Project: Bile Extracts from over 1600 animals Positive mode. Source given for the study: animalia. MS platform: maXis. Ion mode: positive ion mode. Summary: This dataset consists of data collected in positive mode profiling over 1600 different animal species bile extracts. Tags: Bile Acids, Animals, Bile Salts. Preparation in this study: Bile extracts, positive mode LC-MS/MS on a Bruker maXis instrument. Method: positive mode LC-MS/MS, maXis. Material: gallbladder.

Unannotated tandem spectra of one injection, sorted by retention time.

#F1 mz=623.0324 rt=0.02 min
ions = [(289.9389, 6), (331.9542, 13), (351.9575, 11), (393.9703, 24), (413.9759, 15), (415.9711, 16), (455.9901, 19), (457.9832, 8), (475.9925, 21), (477.9882, 43), (540.0060, 100), (541.0121, 13), (558.0195, 32), (623.0313, 89)]

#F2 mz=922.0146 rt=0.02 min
ions = [(166.0228, 2), (301.1456, 3), (565.9030, 2), (711.7752, 2), (789.9966, 3), (922.0199, 100)]

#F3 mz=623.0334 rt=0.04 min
ions = [(331.9505, 10), (351.9607, 10), (353.9556, 5), (393.9708, 20), (413.9761, 14), (415.9725, 13), (455.9884, 21), (457.9840, 5), (475.9918, 24), (477.9905, 43), (540.0073, 96), (541.0083, 12), (558.0157, 32), (623.0300, 100)]

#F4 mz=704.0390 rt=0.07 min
ions = [(198.9977, 5), (425.1402, 5), (602.0038, 10), (602.0383, 7), (603.0265, 6), (644.0112, 100), (645.0063, 17), (685.9878, 5)]

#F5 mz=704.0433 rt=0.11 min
ions = [(396.8030, 5), (443.1224, 6), (582.0228, 9), (602.0306, 11), (603.0266, 7), (643.8999, 8), (644.0130, 100), (645.0195, 14), (646.0093, 8)]

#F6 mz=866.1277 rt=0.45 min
ions = [(175.0232, 3), (245.0987, 100), (246.0731, 5), (246.1028, 13), (263.0965, 4), (270.0253, 3), (284.0556, 3), (332.9356, 3), (375.9710, 3), (434.9261, 3), (439.0558, 3), (643.8860, 4), (644.0141, 39), (645.0195, 6)]

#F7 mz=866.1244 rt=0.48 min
ions = [(221.0239, 6), (245.0357, 8), (245.0971, 100), (246.1049, 10), (247.0988, 6), (263.1145, 3), (487.9508, 5), (643.9021, 5), (644.0040, 45), (644.9304, 3), (645.0127, 4)]

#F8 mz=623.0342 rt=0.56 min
ions = [(331.9525, 13), (351.9629, 8), (353.9530, 6), (393.9688, 21), (413.9789, 10), (415.9749, 13), (455.9885, 22), (457.9749, 9), (475.9907, 23), (477.9858, 37), (540.0040, 97), (541.0117, 13), (558.0169, 34), (623.0333, 100)]

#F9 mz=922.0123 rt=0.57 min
ions = [(158.9498, 3), (174.0337, 3), (419.1652, 3), (588.8123, 3), (789.9548, 5), (922.0078, 100)]

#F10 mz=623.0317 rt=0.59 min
ions = [(125.9902, 6), (291.9396, 7), (331.9535, 9), (351.9565, 9), (393.9691, 20), (413.9720, 15), (415.9737, 19), (455.9856, 17), (475.9983, 26), (477.9904, 33), (540.0075, 100), (541.0089, 12), (558.0167, 35), (623.0259, 81)]

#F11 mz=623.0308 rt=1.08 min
ions = [(287.9470, 5), (331.9491, 9), (351.9601, 10), (393.9709, 21), (413.9770, 13), (415.9716, 14), (455.9872, 20), (475.9927, 24), (477.9889, 38), (478.9836, 6), (540.0052, 91), (541.0104, 10), (558.0176, 30), (623.0303, 100)]

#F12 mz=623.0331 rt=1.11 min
ions = [(289.9443, 8), (331.9500, 13), (351.9601, 8), (393.9708, 24), (413.9774, 19), (415.9740, 14), (455.9856, 24), (457.9789, 7), (475.9925, 24), (477.9906, 40), (540.0046, 99), (541.0067, 12), (558.0172, 40), (623.0311, 100)]

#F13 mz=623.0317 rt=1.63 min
ions = [(289.9438, 7), (331.9528, 9), (351.9582, 9), (353.9542, 8), (393.9706, 20), (413.9738, 16), (415.9709, 13), (455.9866, 21), (475.9923, 19), (477.9885, 39), (540.0051, 98), (541.0076, 10), (558.0164, 35), (623.0327, 100)]

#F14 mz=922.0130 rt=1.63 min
ions = [(346.0179, 2), (446.7491, 2), (621.9212, 2), (627.5062, 3), (789.9949, 4), (922.0118, 100)]

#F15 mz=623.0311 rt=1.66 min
ions = [(289.9421, 7), (331.9561, 11), (351.9592, 7), (373.9660, 7), (393.9686, 24), (413.9752, 14), (415.9722, 15), (455.9862, 19), (475.9939, 25), (477.9853, 43), (540.0042, 95), (541.0025, 11), (558.0175, 36), (623.0326, 100)]

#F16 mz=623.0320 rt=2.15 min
ions = [(289.9423, 7), (331.9553, 13), (351.9563, 7), (393.9696, 20), (413.9768, 12), (415.9728, 14), (455.9882, 18), (457.9792, 8), (475.9947, 23), (477.9870, 37), (540.0059, 100), (541.0052, 9), (558.0147, 38), (623.0330, 90)]

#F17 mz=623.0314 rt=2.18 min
ions = [(289.9447, 6), (331.9518, 14), (351.9579, 7), (393.9705, 21), (413.9787, 16), (415.9706, 13), (455.9870, 19), (457.9852, 6), (475.9920, 20), (477.9882, 39), (540.0055, 100), (541.0059, 11), (558.0174, 32), (623.0313, 88)]

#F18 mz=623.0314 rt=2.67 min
ions = [(331.9538, 11), (351.9592, 8), (353.9537, 7), (393.9697, 28), (413.9756, 17), (415.9717, 15), (455.9863, 17), (457.9843, 6), (475.9940, 24), (477.9884, 37), (540.0048, 100), (541.0108, 15), (558.0175, 36), (623.0336, 94)]

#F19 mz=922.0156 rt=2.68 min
ions = [(226.0168, 3), (256.8004, 2), (301.0705, 53), (301.1385, 4), (302.0717, 13), (303.0554, 4), (303.0772, 4), (342.0197, 3), (486.3913, 2), (499.1357, 2), (677.9877, 2), (789.9788, 5), (922.0135, 100)]

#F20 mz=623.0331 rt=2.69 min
ions = [(289.9438, 8), (290.9290, 7), (331.9518, 12), (351.9608, 8), (393.9704, 23), (413.9766, 14), (415.9710, 14), (455.9858, 21), (475.9897, 16), (477.9875, 37), (540.0063, 100), (541.0052, 10), (558.0192, 28), (623.0313, 78)]

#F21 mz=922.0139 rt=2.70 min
ions = [(256.9608, 2), (301.0734, 19), (301.1418, 2), (337.1904, 2), (644.0264, 2), (677.9811, 3), (790.0377, 2), (922.0101, 100)]

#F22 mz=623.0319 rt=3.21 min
ions = [(289.9423, 10), (331.9511, 13), (351.9602, 12), (393.9709, 27), (413.9737, 15), (415.9700, 17), (455.9874, 20), (457.9843, 7), (475.9946, 23), (477.9911, 37), (540.0070, 100), (541.0026, 10), (558.0167, 35), (623.0303, 84)]

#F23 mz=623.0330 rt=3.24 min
ions = [(289.9427, 8), (329.9592, 6), (331.9554, 10), (351.9607, 10), (393.9703, 28), (413.9792, 13), (415.9715, 14), (455.9849, 24), (475.9945, 26), (477.9880, 40), (540.0063, 100), (541.0082, 14), (558.0178, 35), (623.0321, 84)]

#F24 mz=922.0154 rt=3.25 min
ions = [(134.9905, 2), (298.9095, 3), (789.9990, 4), (922.0117, 100)]

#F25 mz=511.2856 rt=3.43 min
ions = [(141.0213, 8), (157.1036, 9), (175.1464, 7), (187.1497, 9), (201.1681, 9), (225.1574, 10), (280.2141, 6), (281.2234, 100), (282.2287, 22), (283.2395, 8), (299.1650, 8), (299.2380, 38), (300.2368, 6), (457.2477, 10)]

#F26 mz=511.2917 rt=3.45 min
ions = [(107.0871, 8), (149.1335, 12), (173.1360, 7), (175.1488, 8), (183.1185, 7), (187.1497, 14), (189.1682, 7), (199.1511, 12), (211.1546, 9), (281.2232, 100), (282.2194, 13), (299.2355, 35), (393.2448, 9), (457.2605, 10)]

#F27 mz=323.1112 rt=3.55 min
ions = [(129.0679, 32), (157.0648, 28), (174.0664, 55), (175.0733, 44), (187.0741, 100), (188.0778, 15), (189.0892, 58), (199.0748, 14), (201.0893, 58), (213.0888, 18), (215.0701, 12), (229.0838, 20), (230.0917, 25), (241.0811, 12)]

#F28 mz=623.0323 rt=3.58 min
ions = [(289.9440, 8), (331.9529, 11), (351.9594, 8), (393.9707, 24), (413.9767, 14), (415.9715, 15), (455.9869, 20), (457.9846, 6), (475.9934, 23), (477.9896, 40), (540.0054, 90), (541.0126, 11), (558.0182, 33), (623.0322, 100)]

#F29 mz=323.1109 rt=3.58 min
ions = [(129.0676, 29), (157.0632, 28), (174.0668, 60), (175.0728, 50), (181.0662, 15), (187.0735, 100), (188.0760, 17), (189.0899, 67), (199.0760, 16), (201.0912, 58), (215.1057, 14), (229.0850, 18), (230.0934, 23), (241.0850, 14)]

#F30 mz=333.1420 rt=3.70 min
ions = [(137.0573, 12), (161.0874, 6), (213.1068, 9), (225.0658, 8), (226.0716, 24), (227.0785, 12), (227.1142, 11), (229.0936, 20), (240.0926, 10), (241.0969, 100), (242.0533, 6), (242.1063, 7), (255.1118, 21), (283.1053, 20)]

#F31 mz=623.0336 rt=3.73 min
ions = [(289.9419, 11), (331.9550, 12), (351.9565, 10), (393.9709, 24), (413.9732, 13), (415.9733, 14), (455.9901, 21), (457.9830, 6), (475.9940, 25), (477.9874, 38), (540.0063, 100), (541.0106, 11), (558.0175, 30), (623.0320, 88)]

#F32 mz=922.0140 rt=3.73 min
ions = [(164.0404, 2), (207.0994, 3), (215.1459, 2), (301.1507, 3), (322.2104, 3), (363.0790, 2), (385.0881, 5), (482.5544, 3), (579.2155, 5), (680.6385, 2), (790.0237, 4), (922.0113, 100)]

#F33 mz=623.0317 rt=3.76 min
ions = [(289.9467, 6), (331.9528, 12), (351.9555, 7), (393.9674, 24), (413.9784, 14), (415.9698, 17), (455.9880, 23), (457.9796, 9), (475.9940, 23), (477.9874, 39), (540.0056, 100), (541.0093, 13), (558.0163, 38), (623.0326, 98)]

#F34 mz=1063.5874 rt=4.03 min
ions = [(307.2429, 9), (460.2498, 8), (478.2581, 100), (479.2669, 42), (480.2622, 12), (496.2701, 33), (497.2762, 9), (514.2218, 5), (514.2858, 26), (515.2775, 6), (532.2248, 4), (532.2876, 12), (554.2786, 11), (576.2523, 5)]

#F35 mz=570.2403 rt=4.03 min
ions = [(473.3219, 3), (489.3278, 2), (491.3104, 6), (492.3127, 3), (492.3477, 4), (500.2318, 5), (506.1740, 2), (518.2565, 4), (534.2186, 4), (535.2144, 2), (542.2590, 2), (552.2355, 13), (553.2421, 7), (570.2421, 100)]

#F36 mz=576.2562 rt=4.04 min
ions = [(169.9856, 7), (199.1569, 5), (208.1361, 5), (243.0986, 4), (317.2123, 4), (325.2565, 7), (359.2050, 4), (400.1231, 5), (462.2206, 4), (534.2308, 4), (540.1874, 4), (571.2592, 5), (574.2524, 8), (576.2564, 100)]

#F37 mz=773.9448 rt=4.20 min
ions = [(319.2404, 3), (337.2505, 15), (338.2546, 5), (462.2652, 100), (463.2688, 30), (464.2675, 9), (480.2761, 43), (481.2790, 13), (482.2781, 4), (498.2870, 28), (499.2916, 9), (500.2883, 2), (516.2969, 10), (517.3024, 3)]

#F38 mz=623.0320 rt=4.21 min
ions = [(289.9419, 6), (331.9534, 12), (351.9583, 8), (393.9703, 22), (413.9761, 12), (415.9720, 14), (455.9850, 19), (457.9830, 7), (475.9920, 21), (477.9876, 35), (540.0065, 100), (541.0056, 11), (558.0142, 31), (623.0323, 90)]

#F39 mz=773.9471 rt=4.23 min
ions = [(319.2407, 3), (337.2509, 16), (338.2543, 4), (462.2660, 100), (463.2696, 30), (464.2667, 9), (480.2761, 43), (481.2805, 13), (482.2805, 4), (498.2869, 27), (499.2901, 8), (500.2909, 3), (516.2985, 10), (517.3019, 4)]

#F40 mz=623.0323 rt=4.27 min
ions = [(289.9443, 7), (331.9551, 12), (351.9589, 10), (393.9706, 25), (413.9762, 15), (415.9711, 14), (455.9871, 20), (457.9853, 7), (475.9929, 23), (477.9898, 38), (540.0060, 100), (541.0101, 13), (558.0163, 36), (623.0327, 96)]

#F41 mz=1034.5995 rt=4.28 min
ions = [(337.2510, 13), (338.2551, 3), (462.2660, 100), (463.2690, 32), (464.2672, 10), (480.2767, 47), (481.2797, 16), (482.2779, 5), (498.2873, 31), (499.2908, 10), (500.2881, 3), (516.2982, 11), (517.3009, 4), (1031.5945, 5)]

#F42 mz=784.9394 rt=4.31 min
ions = [(337.2511, 17), (413.2592, 10), (462.2673, 100), (463.2709, 25), (480.2762, 40), (481.2849, 11), (498.2824, 22), (502.2548, 9), (516.2919, 9), (520.2729, 27), (521.2684, 8), (538.2814, 93), (539.2831, 28), (540.2844, 10)]

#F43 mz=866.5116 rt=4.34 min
ions = [(319.2531, 7), (337.2554, 30), (338.2506, 9), (462.2679, 100), (463.2052, 6), (463.2696, 37), (464.2693, 12), (480.1780, 4), (480.2743, 31), (481.2722, 14), (482.2743, 5), (498.2749, 13), (499.2776, 4), (554.2340, 6)]

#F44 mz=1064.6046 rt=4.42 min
ions = [(337.2520, 13), (415.3201, 27), (416.3286, 7), (433.3334, 16), (462.2665, 100), (463.2724, 30), (464.2640, 9), (469.3512, 13), (480.2772, 51), (481.2794, 15), (498.2904, 52), (499.2929, 10), (516.3021, 22), (518.2995, 6)]

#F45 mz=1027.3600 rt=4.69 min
ions = [(286.1169, 3), (349.1382, 100), (350.1418, 22), (351.1445, 3), (367.1516, 3), (525.1710, 33), (526.1749, 9)]

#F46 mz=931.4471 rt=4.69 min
ions = [(286.1200, 4), (349.1385, 100), (350.1423, 21), (351.1458, 2), (390.1643, 3), (525.1724, 35), (526.1761, 10)]

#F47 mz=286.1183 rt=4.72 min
ions = [(196.0507, 19), (207.0428, 98), (211.0728, 54), (212.0766, 15), (221.0603, 23), (225.0924, 12), (239.0703, 100), (240.0721, 12), (242.0580, 21), (253.0826, 16), (257.0806, 60), (271.0955, 43), (272.0979, 15), (286.1208, 14)]

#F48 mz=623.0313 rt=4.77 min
ions = [(289.9442, 7), (331.9509, 12), (351.9606, 9), (393.9702, 21), (413.9722, 13), (415.9707, 14), (455.9829, 19), (457.9829, 6), (475.9934, 17), (477.9890, 35), (540.0055, 100), (541.0137, 13), (558.0166, 32), (623.0333, 95)]

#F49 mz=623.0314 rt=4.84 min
ions = [(289.9419, 6), (331.9527, 14), (351.9581, 10), (393.9673, 23), (413.9769, 17), (415.9728, 14), (455.9875, 23), (475.9935, 26), (477.9887, 44), (478.9828, 6), (540.0065, 100), (541.0064, 13), (558.0196, 37), (623.0312, 99)]

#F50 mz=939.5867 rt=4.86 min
ions = [(353.2481, 62), (354.2532, 18), (371.2587, 61), (372.2581, 19), (381.3159, 20), (389.2668, 19), (399.3223, 100), (400.3309, 19), (417.3339, 87), (418.3381, 22), (479.2791, 50), (480.2841, 18), (497.2889, 79), (498.2966, 19)]

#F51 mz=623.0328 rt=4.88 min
ions = [(287.9464, 7), (289.9430, 8), (331.9529, 12), (351.9554, 10), (393.9712, 22), (413.9766, 16), (415.9732, 15), (455.9839, 17), (475.9928, 21), (477.9862, 34), (540.0063, 100), (541.0087, 8), (558.0147, 33), (623.0340, 84)]

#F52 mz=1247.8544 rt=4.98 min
ions = [(355.2614, 5), (373.2713, 10), (374.2737, 4), (426.3200, 11), (427.3242, 7), (431.2746, 100), (432.2783, 26), (433.2786, 3), (449.2834, 6), (817.5834, 5), (818.5823, 6), (839.5640, 57), (840.5670, 30), (841.5706, 9)]

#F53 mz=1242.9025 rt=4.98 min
ions = [(355.2593, 23), (373.2720, 63), (374.2752, 17), (391.2825, 9), (426.3188, 100), (427.3217, 27), (431.2744, 94), (432.2772, 10), (817.5815, 57), (818.5845, 29), (819.5881, 10), (834.6091, 10), (839.5635, 50), (840.5707, 12)]

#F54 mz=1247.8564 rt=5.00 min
ions = [(355.2607, 5), (373.2718, 11), (374.2752, 5), (426.3188, 13), (427.3236, 7), (431.2746, 100), (432.2780, 28), (433.2809, 4), (449.2855, 5), (817.5812, 7), (818.5848, 8), (839.5641, 69), (840.5680, 37), (841.5702, 10)]

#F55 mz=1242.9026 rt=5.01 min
ions = [(355.2612, 23), (373.2712, 59), (374.2754, 16), (391.2823, 10), (426.3187, 100), (427.3220, 27), (431.2749, 80), (799.5714, 9), (817.5812, 68), (818.5859, 37), (819.5895, 10), (834.6082, 13), (839.5644, 53), (840.5676, 10)]

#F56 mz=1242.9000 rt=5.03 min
ions = [(355.2615, 26), (373.2713, 67), (374.2746, 16), (391.2816, 10), (426.3192, 100), (427.3228, 28), (431.2751, 69), (799.5698, 8), (817.5822, 63), (818.5868, 35), (819.5851, 9), (834.6077, 11), (839.5657, 43), (840.5706, 8)]

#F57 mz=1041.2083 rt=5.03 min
ions = [(355.2621, 59), (356.2701, 15), (373.2722, 100), (374.2749, 30), (391.2851, 15), (632.4146, 69), (632.9155, 61), (633.4199, 31), (635.3745, 31), (817.5839, 36), (818.5820, 20), (855.5302, 91), (856.5370, 59), (857.5545, 15)]

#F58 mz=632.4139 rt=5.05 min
ions = [(245.1566, 3), (337.2504, 5), (355.2606, 100), (356.2650, 27), (357.2667, 4), (373.2737, 19), (374.2763, 4), (431.2741, 10), (432.2760, 3), (447.2413, 9), (465.2505, 30), (466.2548, 9), (483.2631, 8), (488.2662, 3)]

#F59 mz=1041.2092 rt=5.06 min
ions = [(355.2625, 54), (373.2708, 100), (374.2781, 25), (623.4094, 11), (632.4156, 84), (632.9128, 54), (633.4150, 23), (633.9104, 12), (635.3705, 13), (817.5828, 43), (818.5867, 20), (855.5327, 87), (856.5323, 53), (857.5284, 13)]

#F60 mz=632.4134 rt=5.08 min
ions = [(245.1557, 4), (337.2523, 3), (355.2615, 100), (356.2660, 26), (357.2693, 4), (373.2700, 16), (374.2757, 5), (431.2753, 13), (432.2801, 3), (447.2402, 10), (448.2392, 3), (465.2535, 34), (466.2573, 8), (483.2650, 8)]

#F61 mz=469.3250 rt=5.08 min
ions = [(147.1121, 5), (159.1179, 5), (161.1331, 6), (199.1494, 7), (213.1619, 8), (227.1805, 5), (245.1530, 8), (319.2446, 5), (337.2499, 7), (355.2600, 100), (356.2649, 20), (357.2706, 5), (373.2695, 9), (431.2760, 16)]

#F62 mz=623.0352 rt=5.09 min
ions = [(331.9486, 13), (355.2612, 55), (356.2661, 14), (373.2708, 14), (393.9719, 21), (413.9754, 16), (431.2746, 40), (455.9872, 17), (475.9964, 25), (477.9907, 40), (540.0060, 89), (541.0049, 12), (558.0165, 36), (623.0322, 100)]

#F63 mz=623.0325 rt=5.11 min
ions = [(355.2593, 49), (356.2662, 15), (393.9712, 26), (413.9753, 17), (415.9716, 15), (431.2743, 34), (432.2794, 12), (455.9879, 20), (475.9954, 27), (477.9889, 39), (540.0070, 100), (541.0065, 14), (558.0141, 38), (623.0336, 99)]

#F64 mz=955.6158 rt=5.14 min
ions = [(140.0681, 13), (355.2605, 44), (356.2663, 14), (373.2721, 48), (395.3296, 54), (396.3322, 12), (413.3394, 100), (414.3413, 30), (431.3504, 39), (432.3546, 12), (475.2928, 13), (493.2926, 37), (511.3082, 54), (512.3062, 18)]

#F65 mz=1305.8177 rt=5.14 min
ions = [(431.2778, 5), (487.3039, 8), (489.2336, 100), (489.3199, 10), (490.2362, 25), (491.2320, 35), (492.2399, 8), (839.5699, 10), (861.5452, 9), (862.5548, 5), (897.5248, 38), (898.5294, 22), (899.5292, 17), (900.5251, 6)]

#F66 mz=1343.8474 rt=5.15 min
ions = [(373.2716, 2), (427.3121, 4), (431.2748, 39), (432.2790, 11), (445.3253, 2), (525.1767, 2), (525.2841, 8), (526.2910, 3), (839.3629, 4), (839.5642, 100), (840.5686, 48), (841.5726, 14), (842.5889, 3), (933.5623, 4)]

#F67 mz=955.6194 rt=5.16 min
ions = [(140.0668, 16), (355.2626, 58), (356.2640, 16), (373.2737, 45), (374.2783, 13), (377.3154, 12), (395.3289, 53), (413.3409, 100), (414.3424, 31), (431.3480, 39), (432.3579, 14), (493.2968, 34), (511.3080, 50), (512.3135, 18)]

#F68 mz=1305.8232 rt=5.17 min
ions = [(431.2770, 6), (487.3131, 4), (489.2345, 100), (490.2378, 26), (491.2320, 30), (492.2348, 7), (839.5646, 6), (840.5740, 4), (861.5495, 11), (862.5491, 5), (897.5262, 38), (898.5312, 21), (899.5270, 16), (900.5369, 5)]

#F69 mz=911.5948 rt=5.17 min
ions = [(351.3013, 34), (355.2611, 100), (356.2636, 28), (369.3152, 46), (370.3168, 11), (373.2739, 83), (374.2747, 17), (387.3191, 39), (388.3344, 15), (449.2673, 43), (450.2713, 13), (467.2782, 59), (468.2843, 19), (503.3383, 11)]

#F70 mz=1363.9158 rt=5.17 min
ions = [(373.2722, 77), (413.3395, 89), (414.3465, 24), (511.3085, 88), (512.3124, 39), (547.2687, 42), (855.5252, 42), (856.5399, 30), (857.6483, 30), (875.6693, 69), (876.6713, 59), (955.5662, 100), (956.5626, 69), (957.5455, 30)]

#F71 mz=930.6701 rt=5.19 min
ions = [(132.1004, 9), (319.2397, 3), (337.2501, 17), (338.2527, 5), (468.3456, 100), (469.3487, 35), (470.3526, 5), (486.3560, 54), (487.3601, 15), (488.3626, 3), (504.3657, 28), (505.3712, 8), (522.3773, 26), (523.3795, 8)]

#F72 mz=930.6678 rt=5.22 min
ions = [(132.1014, 9), (319.2390, 5), (337.2530, 22), (338.2553, 6), (468.3454, 100), (469.3493, 32), (470.3512, 7), (486.3555, 51), (487.3621, 19), (488.3632, 4), (504.3665, 26), (505.3665, 6), (522.3768, 21), (523.3834, 7)]

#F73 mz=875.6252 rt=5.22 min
ions = [(355.2621, 62), (356.2675, 17), (373.2729, 37), (374.2787, 14), (393.2804, 6), (411.2890, 7), (412.2996, 7), (413.3031, 70), (414.3046, 27), (429.2925, 8), (431.3149, 100), (432.3142, 18), (433.3258, 6), (469.3145, 9)]

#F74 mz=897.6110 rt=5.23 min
ions = [(265.0843, 5), (355.2599, 9), (431.2804, 10), (453.2668, 10), (471.2579, 5), (471.3143, 5), (487.3039, 25), (488.3083, 10), (489.2358, 60), (489.3165, 100), (490.2384, 14), (490.3206, 27), (491.2345, 17), (491.3253, 6)]

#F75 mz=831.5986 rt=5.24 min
ions = [(245.1522, 2), (337.2505, 4), (355.2609, 100), (356.2650, 21), (357.2683, 3), (369.2767, 22), (370.2804, 7), (373.2718, 62), (374.2747, 13), (387.2871, 49), (388.2903, 13), (391.2844, 3), (426.3199, 9)]

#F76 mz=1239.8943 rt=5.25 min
ions = [(355.2610, 46), (356.2644, 11), (373.2723, 100), (374.2768, 26), (387.2872, 47), (388.2911, 12), (391.2816, 10), (426.3205, 50), (427.3209, 8), (799.5704, 6), (817.5824, 34), (818.5887, 15), (831.6002, 14), (832.6061, 8)]

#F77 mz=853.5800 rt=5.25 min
ions = [(355.2559, 5), (356.2626, 3), (373.2727, 3), (374.2685, 2), (388.2917, 3), (431.2753, 68), (432.2773, 17), (433.2812, 4), (445.2909, 100), (446.2945, 28), (447.2469, 4), (447.2978, 4), (449.2887, 5), (465.2534, 3)]

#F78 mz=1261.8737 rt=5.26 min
ions = [(373.2715, 9), (374.2824, 4), (426.3209, 7), (431.2765, 100), (432.2786, 22), (433.2832, 5), (445.2903, 44), (446.2953, 11), (449.2888, 7), (839.5640, 32), (840.5698, 17), (853.5792, 23), (854.5822, 8), (855.5317, 8)]

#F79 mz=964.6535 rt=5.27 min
ions = [(166.0856, 18), (319.2382, 4), (337.2513, 25), (338.2536, 6), (502.3297, 100), (503.3329, 36), (504.3350, 6), (520.3398, 49), (521.3438, 18), (522.3459, 4), (538.3510, 25), (539.3549, 9), (556.3621, 24), (557.3666, 9)]

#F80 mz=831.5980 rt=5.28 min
ions = [(337.2494, 3), (355.2607, 100), (356.2640, 19), (369.2763, 8), (373.2708, 79), (374.2738, 13), (387.2890, 13), (388.2888, 5), (391.2817, 7), (426.3213, 15), (427.3209, 3)]

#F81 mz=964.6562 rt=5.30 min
ions = [(166.0853, 25), (319.2409, 6), (337.2483, 28), (338.2519, 6), (502.3293, 100), (503.3353, 36), (504.3264, 8), (520.3399, 52), (521.3459, 17), (522.3560, 6), (538.3505, 28), (539.3568, 9), (556.3669, 19), (557.3655, 9)]

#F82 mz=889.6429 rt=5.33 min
ions = [(253.1937, 7), (255.2130, 8), (355.2590, 17), (373.2737, 9), (409.3069, 75), (410.3081, 28), (411.3104, 6), (427.3212, 100), (428.2687, 5), (428.3222, 30), (431.2764, 19), (445.3298, 57), (446.3338, 12), (466.2937, 8)]

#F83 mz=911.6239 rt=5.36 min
ions = [(355.2650, 12), (356.2654, 7), (373.2741, 9), (431.2649, 11), (432.2883, 8), (437.1903, 10), (441.3383, 7), (445.3281, 6), (454.2638, 6), (503.2541, 12), (503.3330, 100), (504.2968, 16), (504.3379, 35), (505.3259, 7)]

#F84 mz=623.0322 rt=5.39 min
ions = [(269.9373, 8), (289.9454, 14), (331.9528, 11), (351.9626, 9), (393.9669, 22), (413.9737, 18), (415.9744, 15), (455.9851, 19), (475.9926, 26), (477.9904, 40), (540.0033, 100), (541.0099, 11), (558.0167, 36), (623.0318, 78)]

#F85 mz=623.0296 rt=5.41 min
ions = [(289.9446, 8), (331.9551, 11), (351.9580, 8), (393.9670, 23), (413.9760, 19), (415.9651, 14), (455.9848, 20), (457.9823, 8), (475.9957, 23), (477.9882, 38), (540.0029, 100), (541.0052, 13), (558.0183, 37), (623.0305, 84)]

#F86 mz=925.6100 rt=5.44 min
ions = [(355.2614, 100), (356.2662, 28), (365.3182, 13), (373.2721, 76), (374.2758, 20), (383.3286, 66), (384.3297, 19), (401.3402, 31), (402.3388, 7), (463.2878, 9), (481.2956, 35), (482.3001, 10), (483.2964, 4), (922.0178, 6)]

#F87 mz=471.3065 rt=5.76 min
ions = [(104.1056, 9), (124.9955, 3), (184.0721, 11), (227.1841, 2), (245.1540, 3), (337.1076, 1), (355.2541, 8), (356.2632, 2), (397.3081, 3), (431.2754, 8), (432.2825, 3), (447.2336, 2), (469.3618, 3), (471.3081, 100)]

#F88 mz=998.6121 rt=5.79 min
ions = [(104.1053, 28), (184.0762, 4), (459.2484, 2), (518.3127, 3), (531.1077, 3), (531.2487, 52), (532.2459, 15), (566.3124, 3), (590.1495, 3), (590.3215, 100), (591.2312, 3), (591.3253, 33), (592.3339, 6)]

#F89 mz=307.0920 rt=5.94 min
ions = [(104.1108, 6), (105.0332, 100), (105.0683, 6), (106.0170, 5), (107.0431, 5), (107.0836, 6), (163.0753, 53), (164.0741, 10), (184.0766, 21), (190.9666, 6), (228.9821, 7), (253.1968, 6), (305.2909, 6)]

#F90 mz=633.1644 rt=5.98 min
ions = [(105.0358, 4), (163.0736, 46), (164.0724, 3), (184.0698, 6), (189.0932, 3), (307.0106, 4), (307.0919, 100), (308.0966, 21), (337.1028, 7), (349.0564, 50), (350.0603, 10), (351.0652, 3), (355.2697, 4), (465.2467, 5)]

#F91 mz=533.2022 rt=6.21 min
ions = [(105.0328, 60), (106.0352, 8), (163.0747, 100), (164.0794, 14), (215.0235, 13), (301.1079, 15), (362.1259, 35), (381.0983, 11), (399.1091, 39), (400.1143, 10), (503.1348, 88), (504.1406, 29), (521.1491, 24), (522.1454, 7)]
